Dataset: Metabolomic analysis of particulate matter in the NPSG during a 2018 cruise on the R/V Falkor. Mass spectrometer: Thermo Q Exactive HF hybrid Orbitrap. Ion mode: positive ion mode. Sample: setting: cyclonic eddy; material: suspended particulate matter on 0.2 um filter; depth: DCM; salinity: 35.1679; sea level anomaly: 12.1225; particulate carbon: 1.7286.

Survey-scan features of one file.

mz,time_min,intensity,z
129.031,20.27,3.0e5,-
128.876,20.27,2.0e5,-
160.965,20.27,1.3e5,-
166.047,20.27,9.7e4,-
480.822,20.29,2.8e5,-
234.077,20.29,1.5e5,-
536.843,20.29,1.5e5,-
161.999,20.29,1.5e5,-
142.967,20.29,1.2e5,-
666.823,20.29,1.1e5,-
102.092,20.29,1.0e5,-
892.782,20.30,1.6e5,-
692.750,20.30,1.2e5,-
111.040,20.32,1.6e5,-
569.815,20.32,1.4e5,-
84.056,20.32,1.1e5,-
677.313,20.32,1.0e5,-
60.056,20.32,9.2e4,-
664.851,20.33,2.2e5,-
838.768,20.33,2.0e5,-
336.872,20.33,8.1e4,-
635.322,20.35,1.7e5,-
571.811,20.35,1.6e5,-
99.056,20.35,1.0e5,-
837.729,20.36,1.6e5,-
90.526,20.36,1.4e5,-
458.875,20.36,1.3e5,-
290.910,20.36,1.3e5,-
758.728,20.38,1.5e5,-
863.817,20.38,1.5e5,-
611.805,20.38,1.4e5,-
352.876,20.38,1.3e5,-
562.331,20.38,1.2e5,-
705.808,20.38,1.2e5,-
622.859,20.38,1.1e5,-
426.852,20.38,8.7e4,-
571.348,20.39,1.6e5,-
695.788,20.39,1.4e5,-
895.786,20.40,2.1e5,-
671.835,20.40,2.0e5,-
839.801,20.40,1.7e5,-
842.711,20.40,1.3e5,-
809.301,20.40,1.1e5,-
504.810,20.40,8.9e4,-
537.875,20.42,2.4e5,-
567.843,20.42,2.0e5,-
598.843,20.43,2.7e5,-
697.823,20.43,2.0e5,-
227.312,20.43,2.0e5,-
338.342,20.43,1.3e5,-
767.810,20.43,1.3e5,-
797.808,20.45,1.9e5,-
254.932,20.45,1.8e5,-
684.798,20.45,1.6e5,-
506.875,20.45,1.6e5,-
547.833,20.45,1.4e5,-
737.779,20.45,1.2e5,-
877.749,20.46,1.6e5,-
357.860,20.46,1.4e5,-
558.825,20.46,1.4e5,-
820.731,20.46,1.4e5,-
163.033,20.46,1.4e5,-
784.742,20.46,1.1e5,-
455.865,20.48,2.6e5,-
757.790,20.48,2.3e5,-
717.772,20.48,1.7e5,-
374.893,20.48,1.6e5,-
443.905,20.48,1.4e5,-
123.007,20.48,1.4e5,-
104.071,20.48,1.3e5,-
778.301,20.48,1.1e5,-
589.825,20.49,2.7e5,-
622.798,20.49,2.3e5,-
773.756,20.49,2.2e5,-
874.305,20.49,1.8e5,-
892.780,20.49,1.4e5,-
152.949,20.49,1.0e5,-
109.065,20.49,8.9e4,-
532.835,20.51,1.7e5,-
80.954,20.51,1.4e5,-
253.105,20.52,1.9e5,-
586.786,20.52,1.8e5,-
442.863,20.52,1.6e5,-
212.095,20.52,1.4e5,-
536.842,20.52,1.3e5,-
421.871,20.52,1.3e5,-
798.750,20.52,1.2e5,-
160.902,20.54,1.6e5,-
95.086,20.54,1.4e5,-
80.050,20.54,1.1e5,-
514.834,20.55,1.6e5,-
237.110,20.55,1.4e5,-
128.847,20.57,1.8e5,-
820.293,20.57,1.5e5,-
102.092,20.57,1.2e5,-
642.807,20.58,2.1e5,-
94.930,20.58,1.6e5,-
795.738,20.58,1.6e5,-
572.825,20.58,1.6e5,-
708.814,20.58,1.4e5,-
